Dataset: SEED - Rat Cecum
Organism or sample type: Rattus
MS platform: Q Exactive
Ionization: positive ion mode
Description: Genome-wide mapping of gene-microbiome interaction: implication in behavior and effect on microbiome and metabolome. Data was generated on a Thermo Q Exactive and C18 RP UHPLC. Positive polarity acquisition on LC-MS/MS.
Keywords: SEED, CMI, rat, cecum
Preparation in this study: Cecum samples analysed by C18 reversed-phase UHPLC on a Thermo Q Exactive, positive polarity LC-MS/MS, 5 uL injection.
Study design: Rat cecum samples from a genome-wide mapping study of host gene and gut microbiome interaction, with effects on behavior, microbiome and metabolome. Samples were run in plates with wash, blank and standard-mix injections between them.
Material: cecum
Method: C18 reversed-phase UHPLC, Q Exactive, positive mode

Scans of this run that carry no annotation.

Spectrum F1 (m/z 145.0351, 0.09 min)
[60.9870,0.01] / [62.9293,0.01] / [72.9013,0.01] / [78.9974,0.02] / [84.9598,0.12] / [97.0074,0.09] / [121.9659,0.11] / [122.0191,1.00] / [126.9559,0.03]

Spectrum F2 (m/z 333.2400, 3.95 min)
[93.0699,0.10] / [95.0855,0.09] / [107.0855,0.14] / [121.1015,0.09] / [145.1010,0.11] / [147.1170,0.10] / [159.1163,0.11] / [297.2212,0.11] / [315.2309,0.11] / [333.2420,1.00]

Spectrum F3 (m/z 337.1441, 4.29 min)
[179.9211,0.04] / [199.0381,0.03] / [337.1436,1.00]

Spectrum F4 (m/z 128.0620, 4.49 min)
[55.9349,0.04] / [70.0654,0.08] / [82.0657,0.01] / [122.0193,0.01] / [128.0620,1.00]

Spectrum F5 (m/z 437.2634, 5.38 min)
[77.0638,0.03] / [105.0691,0.03] / [185.1334,0.04] / [336.3465,0.03] / [437.2619,1.00]

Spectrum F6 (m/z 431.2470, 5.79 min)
[227.7918,0.05] / [234.9708,0.06] / [395.2254,0.07] / [413.2357,0.94] / [431.2461,1.00]

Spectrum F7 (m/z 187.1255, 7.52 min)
[84.9676,0.06] / [88.0215,0.56] / [122.9641,0.33] / [145.1013,0.16] / [187.1227,1.00]

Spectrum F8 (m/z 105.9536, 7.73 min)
[64.9276,1.00] / [67.0753,0.02] / [79.0543,0.08]

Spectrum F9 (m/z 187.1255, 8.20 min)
[83.0856,0.07] / [88.0215,0.31] / [122.9647,0.26] / [136.0246,0.04] / [187.1230,1.00]

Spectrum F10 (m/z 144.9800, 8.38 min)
[62.9295,0.19] / [103.9556,0.14] / [121.9661,1.00] / [122.9705,0.01] / [144.9821,0.03]

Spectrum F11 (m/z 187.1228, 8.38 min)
[88.0219,0.19] / [122.9643,0.23] / [145.9814,0.05] / [187.1227,1.00]

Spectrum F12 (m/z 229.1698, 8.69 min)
[122.1571,0.05] / [229.1696,1.00]

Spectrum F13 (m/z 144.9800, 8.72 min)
[62.9294,0.21] / [103.9555,0.14] / [121.9661,1.00] / [122.9700,0.01] / [144.9821,0.03]

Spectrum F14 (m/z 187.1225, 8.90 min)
[83.0854,0.03] / [88.0215,0.20] / [122.9642,0.13] / [187.1227,1.00]

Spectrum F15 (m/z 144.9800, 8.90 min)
[62.9295,0.20] / [103.9556,0.14] / [121.9661,1.00] / [122.9705,0.01] / [144.9821,0.03]

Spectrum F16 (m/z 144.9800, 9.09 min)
[62.9294,0.21] / [103.9555,0.13] / [121.9660,1.00] / [122.9702,0.01] / [144.9821,0.04]

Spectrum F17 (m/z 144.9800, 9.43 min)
[62.9294,0.21] / [103.9555,0.13] / [120.9647,0.01] / [121.9660,1.00] / [144.9823,0.03]

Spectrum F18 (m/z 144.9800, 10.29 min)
[62.9294,0.22] / [103.9555,0.16] / [120.9645,0.02] / [121.9660,1.00] / [144.9815,0.02]

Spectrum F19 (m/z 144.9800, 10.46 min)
[62.9294,0.21] / [103.9554,0.13] / [121.9660,1.00] / [144.9820,0.03]

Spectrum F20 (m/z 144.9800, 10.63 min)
[62.9294,0.20] / [103.9555,0.12] / [121.9660,1.00] / [144.9823,0.03]

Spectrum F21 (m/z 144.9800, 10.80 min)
[62.9294,0.20] / [103.9555,0.13] / [121.9660,1.00] / [144.9819,0.03]

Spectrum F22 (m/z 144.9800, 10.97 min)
[62.9294,0.19] / [103.9555,0.13] / [121.9660,1.00] / [144.9820,0.02]

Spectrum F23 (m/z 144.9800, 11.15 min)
[62.9294,0.18] / [103.9555,0.12] / [121.9660,1.00] / [144.9820,0.03]
